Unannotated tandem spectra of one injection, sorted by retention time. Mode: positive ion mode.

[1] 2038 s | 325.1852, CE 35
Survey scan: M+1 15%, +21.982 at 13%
mz = [162.8936, 212.0978, 213.1051, 268.1538, 269.1078, 283.0855, 288.9195, 297.1737, 307.1508, 310.2196]
height = [3.74, 2.63, 2.04, 82.67, 100.00, 1.45, 1.60, 4.28, 5.23, 1.35]

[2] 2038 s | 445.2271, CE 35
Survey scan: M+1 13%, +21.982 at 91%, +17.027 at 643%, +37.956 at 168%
mz = [265.2386, 316.2300, 318.7230, 369.3549, 381.2403, 387.1598, 392.1531, 400.4872, 401.3375, 427.4039]
height = [13.95, 100.00, 12.55, 27.93, 14.33, 14.78, 16.75, 18.09, 16.43, 26.03]

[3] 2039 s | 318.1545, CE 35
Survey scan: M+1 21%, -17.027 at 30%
mz = [121.0260, 179.1243, 179.9848, 186.9963, 204.8850, 229.0256, 247.0011, 265.0349, 299.6726, 300.7380]
height = [2.66, 3.73, 4.57, 9.66, 66.70, 28.27, 49.88, 100.00, 4.94, 89.79]

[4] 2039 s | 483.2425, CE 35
mz = [303.0487, 321.1904, 339.2913, 352.2433, 378.0406, 394.9803, 396.3492, 439.4085, 447.3870, 465.1982]
height = [17.13, 100.00, 9.35, 11.04, 10.00, 12.76, 11.66, 8.17, 30.64, 47.02]

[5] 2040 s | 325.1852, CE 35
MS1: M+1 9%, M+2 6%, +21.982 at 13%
mz = [162.9398, 212.1718, 213.1727, 263.1166, 268.1467, 269.1784, 283.0942, 297.1593, 307.0508, 308.1125]
height = [6.20, 1.84, 2.41, 2.40, 94.68, 100.00, 1.51, 3.38, 6.70, 1.41]

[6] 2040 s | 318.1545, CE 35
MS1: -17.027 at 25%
mz = [120.9570, 156.0315, 180.1456, 187.0362, 204.9277, 222.8617, 229.0119, 247.0104, 265.0694, 301.1086]
height = [5.08, 2.53, 3.76, 14.07, 70.12, 2.38, 28.39, 55.57, 100.00, 61.82]

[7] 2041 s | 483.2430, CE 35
mz = [260.8007, 285.0215, 303.2867, 321.2863, 411.4020, 417.0702, 421.3832, 438.9907, 465.0933, 474.3897]
height = [15.31, 10.35, 19.63, 100.00, 13.38, 9.89, 12.94, 25.29, 74.07, 12.71]

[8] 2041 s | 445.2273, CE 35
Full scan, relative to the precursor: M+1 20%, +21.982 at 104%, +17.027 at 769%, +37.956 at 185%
mz = [298.1797, 316.0940, 340.9695, 370.3963, 379.1176, 399.1039, 401.1191, 413.3650, 427.1855, 428.7916]
height = [11.42, 100.00, 10.54, 12.95, 12.85, 17.00, 23.66, 22.75, 15.64, 19.68]

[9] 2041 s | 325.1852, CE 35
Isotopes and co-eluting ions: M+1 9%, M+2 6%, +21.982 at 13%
mz = [133.0530, 177.0868, 221.0679, 239.1696, 251.0214, 265.0602, 270.1669, 283.0747, 309.1628, 317.8378]
height = [100.00, 42.75, 23.36, 24.04, 4.44, 4.93, 5.20, 21.77, 15.61, 3.81]

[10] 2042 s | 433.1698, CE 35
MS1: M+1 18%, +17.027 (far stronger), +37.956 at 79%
mz = [179.2010, 270.9647, 327.1427, 357.9754, 361.8942, 373.3027, 387.0430, 396.3669, 401.8139, 415.1017]
height = [14.06, 23.21, 10.78, 13.76, 11.58, 10.22, 28.34, 14.32, 9.16, 100.00]

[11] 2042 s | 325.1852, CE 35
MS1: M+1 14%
mz = [132.9709, 177.0659, 220.9682, 239.1358, 251.0083, 265.1358, 283.2316, 291.8672, 309.1215, 317.7394]
height = [100.00, 36.57, 18.87, 20.46, 4.06, 4.64, 16.56, 2.77, 18.84, 3.80]

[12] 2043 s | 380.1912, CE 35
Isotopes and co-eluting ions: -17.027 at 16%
mz = [205.0327, 218.0862, 247.7921, 249.1139, 292.2094, 319.9698, 336.2056, 337.1279, 352.2947, 362.2563]
height = [19.37, 20.91, 27.59, 20.37, 36.62, 20.13, 60.21, 58.01, 18.53, 100.00]

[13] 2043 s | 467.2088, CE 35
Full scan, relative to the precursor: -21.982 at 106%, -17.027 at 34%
mz = [305.1245, 306.1357, 449.2087]
height = [100.00, 7.24, 1.18]

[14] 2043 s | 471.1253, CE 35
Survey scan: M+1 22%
mz = [249.0143, 308.1772, 309.1389, 339.1421, 347.0595, 376.9982, 411.4886, 427.2036, 453.1031, 461.3860]
height = [9.66, 29.64, 21.35, 100.00, 10.10, 11.72, 9.58, 20.86, 58.06, 12.93]

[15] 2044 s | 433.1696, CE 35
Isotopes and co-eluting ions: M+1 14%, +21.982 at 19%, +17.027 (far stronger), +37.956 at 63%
mz = [251.2016, 271.0415, 283.2734, 329.1887, 348.8629, 361.0388, 373.2091, 389.1979, 414.0304, 415.2438]
height = [31.10, 39.55, 23.47, 17.24, 14.36, 38.40, 41.06, 38.16, 18.55, 100.00]

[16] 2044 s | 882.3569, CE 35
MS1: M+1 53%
mz = [376.0324, 417.1761, 438.2556, 534.2573, 558.9279, 696.4083, 735.2392, 808.5462, 861.1610, 865.3609]
height = [38.92, 44.14, 50.39, 79.44, 49.93, 37.82, 52.83, 100.00, 39.40, 60.60]

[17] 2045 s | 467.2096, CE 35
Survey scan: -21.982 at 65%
mz = [305.1888, 306.1696, 449.2093]
height = [100.00, 7.38, 1.52]

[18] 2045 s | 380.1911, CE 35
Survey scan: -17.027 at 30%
mz = [181.0347, 209.8501, 218.1128, 247.1428, 307.0797, 337.1929, 362.1523, 363.1378, 365.9830, 371.2639]
height = [56.05, 29.15, 60.01, 35.99, 43.04, 44.97, 100.00, 45.48, 46.97, 53.37]

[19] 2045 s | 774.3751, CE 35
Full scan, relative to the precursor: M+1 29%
mz = [450.0341, 532.7815, 594.0424, 596.0469, 611.9493, 642.1929, 645.4323, 648.2438, 756.5819, 759.9383]
height = [37.16, 92.04, 79.35, 43.51, 98.29, 34.30, 74.46, 41.46, 81.45, 100.00]

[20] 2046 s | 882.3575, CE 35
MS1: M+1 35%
mz = [309.1830, 575.4432, 580.2977, 582.6905, 601.1331, 661.6226, 673.8726, 751.3227, 754.4934, 847.1801]
height = [32.54, 53.76, 27.00, 91.26, 33.94, 35.84, 100.00, 70.70, 84.86, 20.68]

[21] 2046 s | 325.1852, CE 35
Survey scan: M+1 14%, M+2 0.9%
mz = [230.9266, 236.1279, 248.9232, 268.2680, 269.2328, 270.2000, 272.9999, 290.1440, 290.9118, 308.0216]
height = [15.28, 22.30, 17.58, 11.68, 49.12, 25.00, 10.92, 15.72, 100.00, 21.91]

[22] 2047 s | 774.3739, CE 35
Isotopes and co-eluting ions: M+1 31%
mz = [390.2908, 485.4330, 503.3655, 579.8466, 627.1254, 642.3152, 692.9113, 740.3324, 756.2382, 762.3554]
height = [24.18, 22.01, 46.36, 28.74, 27.81, 43.12, 30.59, 24.19, 100.00, 24.33]

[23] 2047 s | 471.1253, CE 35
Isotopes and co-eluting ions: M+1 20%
mz = [255.0217, 308.1528, 309.1776, 339.2221, 357.0404, 381.2757, 390.0527, 434.1310, 453.3457, 454.1125]
height = [27.15, 40.41, 40.28, 86.72, 12.32, 16.54, 25.00, 12.67, 100.00, 15.31]

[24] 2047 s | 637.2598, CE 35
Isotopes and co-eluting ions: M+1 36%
mz = [188.0746, 204.9525, 337.0703, 456.9807, 463.4553, 473.2999, 474.2689, 475.1316, 593.3026, 619.5139]
height = [45.24, 100.00, 3.82, 2.67, 1.50, 1.39, 5.69, 4.85, 1.29, 1.97]

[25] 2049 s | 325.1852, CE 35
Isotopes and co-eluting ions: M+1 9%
mz = [162.7938, 163.9799, 230.9980, 236.0696, 248.9217, 268.1544, 269.2377, 270.1824, 290.9133, 308.0173]
height = [13.55, 8.79, 10.78, 12.70, 14.20, 10.15, 40.36, 24.67, 100.00, 20.68]

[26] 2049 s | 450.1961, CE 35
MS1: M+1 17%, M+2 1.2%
mz = [145.0822, 217.0290, 218.0359, 234.8754, 236.0337, 237.0135, 386.2690, 417.3065, 434.5290, 435.3380]
height = [24.68, 12.48, 12.62, 15.45, 27.22, 15.42, 15.59, 13.92, 29.49, 100.00]

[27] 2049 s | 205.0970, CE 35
mz = [187.1842, 188.0275]
height = [2.10, 100.00]

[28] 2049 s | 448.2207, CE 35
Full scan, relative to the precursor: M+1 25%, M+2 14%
mz = [261.3212, 269.3130, 286.1316, 287.1133, 297.3441, 325.3719, 359.1732, 377.3012, 430.0911, 439.3380]
height = [34.42, 43.02, 100.00, 14.88, 20.08, 24.66, 25.20, 36.94, 49.98, 32.28]

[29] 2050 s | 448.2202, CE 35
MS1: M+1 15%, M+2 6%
mz = [247.1813, 271.2020, 286.2061, 287.2382, 301.1340, 321.7930, 389.1280, 404.1877, 430.8098, 431.6823]
height = [52.64, 100.00, 79.15, 42.75, 93.46, 39.26, 66.85, 38.48, 95.07, 61.96]

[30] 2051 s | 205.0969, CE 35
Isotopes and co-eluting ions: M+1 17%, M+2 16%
mz = [188.0284]
height = [100.00]

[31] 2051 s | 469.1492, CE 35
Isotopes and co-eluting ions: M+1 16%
mz = [205.9110, 289.1483, 305.1868, 306.1245, 307.2275, 368.1992, 369.1630, 425.2617, 450.2545, 451.2000]
height = [14.58, 6.03, 41.36, 100.00, 34.33, 14.84, 6.02, 9.24, 12.79, 99.56]

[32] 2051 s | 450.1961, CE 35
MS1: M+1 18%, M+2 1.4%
mz = [145.0864, 216.9904, 218.1305, 234.9048, 236.0401, 291.2011, 302.9513, 417.2212, 434.1968, 435.3316]
height = [7.84, 5.35, 3.96, 5.32, 6.06, 6.93, 4.11, 15.21, 8.53, 100.00]

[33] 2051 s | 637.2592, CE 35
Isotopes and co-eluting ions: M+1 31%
mz = [187.9179, 189.0667, 205.0367, 206.0538, 297.2403, 327.2894, 476.2028, 506.2487, 620.1990, 627.1874]
height = [53.86, 21.63, 100.00, 53.12, 13.05, 18.70, 19.80, 11.79, 9.13, 6.20]

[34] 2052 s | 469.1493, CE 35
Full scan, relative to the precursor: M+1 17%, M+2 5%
mz = [206.0648, 206.9529, 287.9554, 306.1579, 307.2246, 368.1321, 425.0568, 450.3780, 451.2436, 459.8468]
height = [19.64, 4.68, 5.44, 69.63, 15.44, 19.75, 10.54, 23.85, 100.00, 5.74]

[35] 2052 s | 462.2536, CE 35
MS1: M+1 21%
mz = [209.1271, 233.1935, 251.0642, 283.0851, 395.1068, 412.9384, 444.2954, 445.0947]
height = [3.02, 1.86, 2.44, 100.00, 1.02, 1.86, 3.14, 1.40]

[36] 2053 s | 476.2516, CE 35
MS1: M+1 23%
mz = [147.0524, 233.1303, 251.1416, 261.0645, 283.2513, 297.1069, 393.9798, 394.8839, 412.1629, 412.9298]
height = [2.58, 98.10, 100.00, 2.58, 2.98, 6.41, 3.94, 46.02, 4.13, 68.21]

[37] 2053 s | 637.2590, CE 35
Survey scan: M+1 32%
mz = [188.0639, 189.1561, 205.0349, 206.0038, 297.1267, 326.2924, 327.1294, 476.2617, 506.2159, 620.3158]
height = [55.71, 35.35, 100.00, 75.20, 26.71, 12.19, 21.64, 9.22, 11.54, 11.41]

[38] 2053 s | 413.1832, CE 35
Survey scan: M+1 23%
mz = [146.0599, 233.1105, 251.1328, 340.0909, 355.1800, 367.2348, 390.3163, 394.4481, 395.0966, 403.7531]
height = [7.90, 100.00, 70.12, 8.33, 12.22, 8.98, 8.15, 7.46, 70.90, 17.85]

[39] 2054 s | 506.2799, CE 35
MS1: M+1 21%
mz = [327.1888, 488.2044, 489.0331]
height = [100.00, 1.36, 1.22]

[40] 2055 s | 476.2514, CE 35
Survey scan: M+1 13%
mz = [146.9785, 233.0363, 251.0283, 283.1853, 297.1502, 376.9476, 394.2615, 395.0140, 412.8829, 458.1549]
height = [3.01, 95.65, 100.00, 2.53, 4.49, 2.09, 3.80, 39.33, 76.86, 2.17]

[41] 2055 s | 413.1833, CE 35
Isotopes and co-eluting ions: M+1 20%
mz = [145.1833, 147.0474, 158.0715, 233.1837, 251.1158, 263.3091, 352.2442, 377.2168, 395.0390, 396.1721]
height = [5.05, 3.46, 4.32, 45.43, 100.00, 4.32, 3.79, 5.98, 91.75, 5.83]

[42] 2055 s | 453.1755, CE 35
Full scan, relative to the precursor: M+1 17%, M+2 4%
mz = [273.2076, 291.1724, 417.1812, 435.1779, 436.3162]
height = [2.64, 4.85, 11.76, 100.00, 4.66]

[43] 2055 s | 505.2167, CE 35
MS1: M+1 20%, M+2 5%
mz = [239.0966, 309.2143, 329.2181, 333.1824, 335.1954, 391.3133, 434.8006, 451.9201, 486.4269, 487.3484]
height = [29.93, 18.33, 26.27, 90.48, 21.24, 18.46, 23.57, 18.10, 28.25, 100.00]

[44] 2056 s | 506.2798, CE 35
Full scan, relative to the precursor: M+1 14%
mz = [176.9555, 327.1644, 488.4284]
height = [1.09, 100.00, 2.27]

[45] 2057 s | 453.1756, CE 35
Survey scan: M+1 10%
mz = [273.1371, 291.1917, 417.2271, 435.2291, 436.2579]
height = [2.10, 5.27, 11.66, 100.00, 2.24]

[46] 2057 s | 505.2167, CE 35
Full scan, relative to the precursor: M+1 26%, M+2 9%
mz = [204.9713, 240.1510, 329.2575, 333.2133, 335.2243, 343.1902, 470.3819, 475.2250, 479.7160, 487.2913]
height = [23.18, 47.83, 40.97, 56.88, 56.98, 33.45, 20.72, 28.34, 15.03, 100.00]

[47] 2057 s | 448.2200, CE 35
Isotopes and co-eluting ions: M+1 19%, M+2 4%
mz = [287.0447, 413.9946, 431.3505]
height = [100.00, 5.34, 1.23]

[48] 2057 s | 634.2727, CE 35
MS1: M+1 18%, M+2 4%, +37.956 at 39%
mz = [327.2028, 472.3060, 598.3454, 616.0805]
height = [7.14, 100.00, 1.51, 1.03]

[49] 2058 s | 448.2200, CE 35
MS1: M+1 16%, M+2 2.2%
mz = [145.0207, 162.9967, 167.1009, 217.0000, 234.9807, 252.7955, 287.0799, 288.1490, 295.0745, 300.9137]
height = [80.32, 31.64, 45.34, 67.87, 77.64, 29.66, 53.91, 100.00, 32.67, 50.34]

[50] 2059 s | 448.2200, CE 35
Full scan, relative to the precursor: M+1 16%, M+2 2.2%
mz = [287.0468, 413.1939, 414.0673, 431.2502]
height = [100.00, 1.60, 6.81, 1.15]

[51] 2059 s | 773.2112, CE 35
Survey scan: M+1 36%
mz = [287.1262, 383.1141, 431.0265, 449.1574, 610.4696, 611.0922, 643.2977, 681.5116, 754.1765, 755.0990]
height = [42.48, 1.34, 3.04, 100.00, 5.96, 60.74, 2.80, 1.50, 3.22, 2.70]

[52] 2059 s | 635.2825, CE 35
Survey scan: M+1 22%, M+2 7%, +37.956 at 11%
mz = [232.9975, 251.0536, 327.1494, 328.1517, 394.1728, 395.0828, 412.8434, 472.2260, 473.3023, 616.9682]
height = [28.03, 25.90, 5.67, 3.73, 3.24, 9.63, 37.99, 100.00, 53.66, 10.97]

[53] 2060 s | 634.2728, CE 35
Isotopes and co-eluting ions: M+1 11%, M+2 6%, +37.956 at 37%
mz = [327.2311, 472.2377, 598.0800, 616.1662]
height = [7.97, 100.00, 1.59, 1.46]

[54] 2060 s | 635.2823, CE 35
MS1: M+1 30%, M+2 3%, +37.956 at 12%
mz = [233.0486, 251.0765, 327.2152, 328.3146, 394.2437, 394.9114, 412.8599, 472.2422, 473.2382, 617.1658]
height = [38.50, 28.61, 8.12, 2.52, 1.44, 16.55, 47.31, 100.00, 50.20, 8.96]

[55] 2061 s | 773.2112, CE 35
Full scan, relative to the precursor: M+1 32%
mz = [287.1177, 413.4061, 431.2550, 449.0222, 460.2391, 567.9842, 610.3108, 611.0897, 643.7070, 755.0796]
height = [47.71, 1.30, 1.33, 100.00, 1.15, 1.16, 8.13, 64.84, 1.97, 2.15]

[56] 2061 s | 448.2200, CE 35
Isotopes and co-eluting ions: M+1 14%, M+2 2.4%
mz = [145.0543, 167.0083, 217.1328, 234.9666, 252.8454, 287.0902, 288.0882, 294.9449, 300.9113, 432.1874]
height = [33.20, 100.00, 33.11, 40.11, 11.58, 42.46, 71.68, 14.21, 18.38, 10.60]

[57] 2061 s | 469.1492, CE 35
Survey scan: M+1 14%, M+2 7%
mz = [174.1271, 307.1488, 308.0619, 340.9833, 426.1348, 434.2730, 451.1497, 452.1372, 453.1678, 454.4640]
height = [1.80, 6.46, 7.41, 2.05, 2.05, 5.46, 20.87, 100.00, 2.47, 2.22]

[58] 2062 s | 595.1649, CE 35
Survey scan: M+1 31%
mz = [253.1212, 271.0795, 433.0918]
height = [1.33, 100.00, 2.24]

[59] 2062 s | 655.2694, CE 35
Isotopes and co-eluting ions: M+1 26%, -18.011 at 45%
mz = [188.0662, 204.9735, 248.9185, 277.1063, 379.1584, 397.2217, 414.3701, 415.0067, 433.0100, 637.3059]
height = [40.75, 100.00, 3.06, 2.83, 5.36, 13.27, 2.75, 14.59, 1.73, 2.05]

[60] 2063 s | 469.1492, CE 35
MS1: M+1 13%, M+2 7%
mz = [218.9279, 306.2002, 307.1407, 308.2340, 358.1749, 388.7649, 433.4335, 434.1523, 451.1870, 452.2873]
height = [1.53, 1.68, 7.42, 5.76, 1.48, 2.05, 2.45, 3.74, 86.08, 100.00]

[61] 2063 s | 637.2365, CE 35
mz = [188.0498, 205.0019, 233.0463, 234.1314, 251.0313, 252.1466, 412.7061, 413.8170, 473.3016, 474.2487]
height = [55.62, 100.00, 10.62, 10.44, 6.45, 7.71, 11.71, 17.10, 6.26, 20.08]

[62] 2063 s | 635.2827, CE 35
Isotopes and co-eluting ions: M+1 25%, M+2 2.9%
mz = [233.0568, 234.1599, 251.0970, 252.0599, 395.9233, 412.8525, 414.0087, 472.3255, 474.3129, 618.0991]
height = [62.65, 56.40, 57.52, 41.89, 37.30, 62.89, 88.92, 21.59, 100.00, 38.62]

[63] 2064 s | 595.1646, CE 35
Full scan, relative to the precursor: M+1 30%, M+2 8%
mz = [253.1488, 271.0630, 433.1472, 577.1948]
height = [1.35, 100.00, 1.81, 1.73]

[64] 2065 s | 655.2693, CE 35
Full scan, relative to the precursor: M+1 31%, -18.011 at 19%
mz = [187.9511, 188.9899, 204.9707, 206.0760, 397.0242, 398.1307, 415.0010, 569.2377, 578.3960, 612.3130]
height = [39.36, 28.93, 100.00, 62.99, 14.95, 12.32, 12.17, 14.94, 34.89, 19.35]

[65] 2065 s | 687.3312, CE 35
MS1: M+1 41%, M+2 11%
mz = [205.0964, 285.0168, 294.9158, 302.9557, 338.7308, 350.8221, 482.6958, 524.6003, 668.5613, 669.2143]
height = [100.00, 21.11, 61.87, 22.23, 23.08, 14.81, 57.57, 17.54, 14.76, 13.67]

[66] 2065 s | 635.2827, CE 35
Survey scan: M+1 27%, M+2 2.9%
mz = [233.0966, 234.0181, 251.0409, 252.0442, 395.4703, 413.0732, 414.0106, 472.2957, 474.3129, 618.1906]
height = [71.09, 46.75, 59.38, 44.17, 24.82, 68.65, 79.83, 23.77, 100.00, 41.24]

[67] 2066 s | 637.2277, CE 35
mz = [187.9965, 204.9928, 233.0575, 234.2048, 251.1287, 252.1140, 396.0280, 412.9056, 413.9434, 474.2269]
height = [43.51, 100.00, 13.35, 10.01, 10.42, 9.41, 6.71, 12.54, 23.38, 10.56]

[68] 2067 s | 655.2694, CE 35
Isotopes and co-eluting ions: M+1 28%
mz = [188.0322, 189.1019, 205.0149, 206.1047, 397.1392, 398.1286, 415.0478, 569.2268, 578.3229, 612.3658]
height = [52.20, 18.10, 100.00, 64.89, 17.54, 17.16, 15.04, 12.94, 23.22, 21.20]

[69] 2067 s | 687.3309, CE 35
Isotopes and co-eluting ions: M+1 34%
mz = [205.0314, 258.8002, 285.0309, 294.9277, 302.8178, 320.7709, 333.0846, 465.1730, 482.5389, 669.1547]
height = [100.00, 13.88, 24.80, 80.22, 23.33, 13.02, 15.80, 16.64, 32.50, 12.61]

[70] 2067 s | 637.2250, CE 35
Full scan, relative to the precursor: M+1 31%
mz = [188.0435, 205.0459, 233.0622, 234.0901, 251.0613, 252.1071, 412.8240, 413.9354, 474.3854, 618.1894]
height = [39.23, 100.00, 12.19, 8.79, 11.23, 7.91, 14.48, 24.89, 13.11, 6.40]

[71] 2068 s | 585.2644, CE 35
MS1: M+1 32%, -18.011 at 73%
mz = [188.0867, 201.1815, 204.9857, 205.9874, 395.2148, 423.2784, 424.2972, 465.3121, 566.4626, 567.1564]
height = [47.00, 1.37, 100.00, 1.65, 1.68, 51.46, 6.22, 1.56, 1.78, 2.63]

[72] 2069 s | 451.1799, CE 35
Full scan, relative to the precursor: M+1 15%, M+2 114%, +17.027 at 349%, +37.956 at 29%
mz = [167.0766, 168.0029, 287.2371, 287.9598, 289.1560, 363.1549, 391.3902, 407.1907, 415.8997, 433.1699]
height = [29.22, 26.56, 8.91, 10.05, 100.00, 8.18, 12.21, 5.73, 7.46, 24.29]

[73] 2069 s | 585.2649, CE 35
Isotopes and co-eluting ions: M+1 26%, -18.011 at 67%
mz = [188.0779, 205.0128, 337.1764, 395.3224, 405.3932, 423.3113, 424.3343, 566.3950, 567.2827]
height = [46.46, 100.00, 1.68, 1.34, 1.84, 50.15, 7.30, 2.61, 3.71]

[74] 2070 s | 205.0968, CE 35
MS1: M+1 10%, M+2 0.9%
mz = [188.0110, 189.0210]
height = [7.20, 100.00]

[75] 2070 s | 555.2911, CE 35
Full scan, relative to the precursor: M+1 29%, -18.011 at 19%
mz = [187.9787, 204.9694, 392.9602, 537.0921]
height = [50.83, 100.00, 1.25, 2.64]

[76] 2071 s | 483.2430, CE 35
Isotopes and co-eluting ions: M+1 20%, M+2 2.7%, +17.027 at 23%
mz = [174.1095, 188.1476, 204.9362, 279.1694, 303.1301, 321.0960, 351.0782, 439.2374, 465.1698, 474.2823]
height = [11.47, 26.73, 57.13, 10.74, 81.79, 18.30, 16.91, 23.93, 100.00, 32.81]

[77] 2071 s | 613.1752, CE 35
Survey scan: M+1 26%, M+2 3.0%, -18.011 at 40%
mz = [188.0644, 204.9265, 405.2583, 433.0740, 451.1755, 457.2701, 475.0464, 559.1459, 577.1126, 595.0855]
height = [2.68, 3.70, 1.68, 1.96, 4.53, 4.51, 9.72, 11.37, 64.89, 100.00]

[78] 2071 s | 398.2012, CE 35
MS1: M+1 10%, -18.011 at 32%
mz = [146.1085, 231.0818, 234.9028, 236.1853, 253.0555, 311.1499, 342.3685, 352.2180, 380.0456, 382.0732]
height = [36.60, 27.56, 26.44, 31.79, 61.04, 29.32, 32.74, 27.54, 100.00, 25.39]

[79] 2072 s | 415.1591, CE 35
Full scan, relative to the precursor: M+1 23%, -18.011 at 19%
mz = [167.0767, 215.2736, 229.0816, 230.9822, 249.0464, 276.8981, 351.2114, 379.0933, 396.3146, 397.1873]
height = [71.00, 14.86, 18.43, 18.75, 17.30, 14.00, 24.17, 24.16, 23.28, 100.00]

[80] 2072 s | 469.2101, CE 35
mz = [288.1031, 305.2483, 307.1975, 397.1957, 415.8767, 425.2276, 432.5168, 434.1239, 451.0215, 452.0974]
height = [1.63, 2.01, 6.24, 1.73, 1.82, 2.20, 6.83, 1.42, 100.00, 3.47]

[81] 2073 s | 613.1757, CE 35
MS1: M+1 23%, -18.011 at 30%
mz = [205.1772, 287.1945, 288.1931, 450.2037, 457.2123, 475.0113, 541.1849, 559.1141, 577.1572, 595.0936]
height = [2.76, 2.99, 2.53, 2.99, 4.58, 10.47, 2.35, 11.28, 54.59, 100.00]

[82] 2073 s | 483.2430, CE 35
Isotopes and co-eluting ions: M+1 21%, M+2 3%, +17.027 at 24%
mz = [145.8944, 188.1080, 205.0961, 227.1843, 303.2088, 351.2583, 362.1139, 379.4297, 422.9937, 465.1897]
height = [6.38, 12.34, 24.28, 5.77, 78.47, 13.67, 7.86, 6.11, 6.19, 100.00]

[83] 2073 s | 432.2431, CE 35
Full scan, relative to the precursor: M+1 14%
mz = [133.0428, 147.0959, 253.1237]
height = [1.40, 1.88, 100.00]

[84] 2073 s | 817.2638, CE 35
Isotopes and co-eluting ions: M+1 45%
mz = [457.2482, 475.0928, 492.9541, 511.0997, 541.1287, 559.1711, 577.1932, 595.0489, 612.9634, 798.8880]
height = [6.27, 13.53, 3.37, 2.45, 2.99, 9.70, 60.45, 100.00, 79.49, 1.98]

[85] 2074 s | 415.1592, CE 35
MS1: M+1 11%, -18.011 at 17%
mz = [166.9909, 275.1099, 293.0535, 350.3339, 352.8078, 361.1531, 369.0673, 379.1300, 387.1582, 397.1819]
height = [42.97, 18.53, 13.82, 16.99, 11.44, 11.20, 15.83, 38.50, 14.28, 100.00]

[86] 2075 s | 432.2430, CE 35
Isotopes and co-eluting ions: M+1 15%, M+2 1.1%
mz = [132.9957, 147.0648, 253.0664]
height = [1.52, 1.51, 100.00]

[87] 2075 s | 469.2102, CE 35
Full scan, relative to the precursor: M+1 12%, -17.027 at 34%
mz = [289.2917, 307.2490, 397.9951, 414.4673, 415.7542, 432.9152, 433.8101, 445.2517, 449.7838, 450.8892]
height = [7.31, 28.42, 24.12, 12.22, 69.09, 35.35, 59.91, 8.62, 7.32, 100.00]

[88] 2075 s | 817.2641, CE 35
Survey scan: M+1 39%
mz = [457.1863, 475.1085, 493.0597, 541.0348, 559.1953, 577.1396, 595.1155, 612.2496, 612.9304, 799.3221]
height = [7.46, 11.90, 5.82, 4.17, 15.27, 70.85, 100.00, 6.54, 72.07, 3.95]

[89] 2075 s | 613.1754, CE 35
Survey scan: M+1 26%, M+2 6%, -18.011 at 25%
mz = [236.2695, 348.2379, 390.2343, 408.1784, 475.9834, 560.1509, 565.2957, 578.1527, 596.2022, 604.8360]
height = [5.55, 10.49, 26.86, 31.03, 5.47, 12.22, 6.37, 58.15, 100.00, 6.18]

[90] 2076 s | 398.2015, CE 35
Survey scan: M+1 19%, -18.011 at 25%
mz = [146.1276, 206.8268, 230.1198, 231.0267, 231.9807, 248.2401, 258.2869, 339.1815, 354.3380, 380.0498]
height = [15.16, 13.70, 14.32, 26.15, 23.79, 15.37, 14.39, 23.12, 16.83, 100.00]

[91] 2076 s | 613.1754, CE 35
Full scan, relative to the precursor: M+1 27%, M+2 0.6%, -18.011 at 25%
mz = [348.1714, 365.9478, 390.1972, 408.1107, 437.8875, 542.2169, 560.1491, 578.0911, 596.0445, 596.6570]
height = [21.35, 13.42, 35.30, 46.61, 11.16, 8.31, 16.89, 36.65, 100.00, 9.98]

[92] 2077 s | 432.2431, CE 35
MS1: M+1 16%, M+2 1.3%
mz = [133.1193, 147.0525, 253.0510, 254.1258, 349.1829, 415.3283]
height = [2.02, 1.90, 64.55, 100.00, 1.15, 2.61]

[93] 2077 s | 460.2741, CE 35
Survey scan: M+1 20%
mz = [133.0511, 147.0343, 253.0668]
height = [1.81, 2.65, 100.00]

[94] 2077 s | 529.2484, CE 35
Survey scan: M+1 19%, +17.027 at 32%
mz = [187.8881, 191.0201, 205.1561, 353.1039, 367.1267, 409.1498, 427.1647, 445.0836, 482.3820, 511.3382]
height = [49.05, 51.37, 48.14, 28.39, 57.62, 28.15, 56.10, 55.76, 45.31, 100.00]

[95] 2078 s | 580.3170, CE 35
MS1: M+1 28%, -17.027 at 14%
mz = [248.8870, 383.1439, 401.2202, 562.8651]
height = [1.20, 1.09, 100.00, 4.29]

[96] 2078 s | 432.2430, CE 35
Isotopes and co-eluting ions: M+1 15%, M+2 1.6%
mz = [133.0201, 146.9891, 148.1569, 177.0307, 178.0472, 253.0723, 254.1634]
height = [1.67, 1.91, 1.03, 1.31, 1.04, 68.16, 100.00]

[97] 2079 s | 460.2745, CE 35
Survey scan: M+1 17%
mz = [133.0216, 147.0208, 177.1022, 253.1265]
height = [1.38, 2.37, 1.34, 100.00]

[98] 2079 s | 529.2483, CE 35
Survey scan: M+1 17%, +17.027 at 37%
mz = [191.1097, 205.0226, 353.2247, 367.0707, 409.1523, 427.3232, 496.0687, 510.5176, 511.2759, 519.5163]
height = [36.82, 24.77, 31.13, 53.61, 46.80, 50.88, 23.03, 27.86, 100.00, 19.76]

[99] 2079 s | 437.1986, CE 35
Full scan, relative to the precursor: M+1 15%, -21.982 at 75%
mz = [275.1272, 276.1948, 317.2201]
height = [100.00, 3.64, 1.19]

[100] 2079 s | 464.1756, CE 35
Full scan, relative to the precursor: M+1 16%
mz = [144.9837, 162.9387, 252.7650, 302.9587, 319.9663, 320.8037, 338.1027, 338.9066, 446.0400, 446.7405]
height = [6.47, 19.71, 4.37, 7.62, 14.88, 100.00, 10.61, 75.93, 4.65, 4.44]

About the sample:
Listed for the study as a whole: Petroselinum crispum, blank sample
Instrument: LTQ-FT (Thermo Fisher Scientific)
This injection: tissue: shoot; organism: Petroselinum crispum; treatment: greenhouse grown; cultivar: Paramount
Data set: LC-MS analysis of parsley
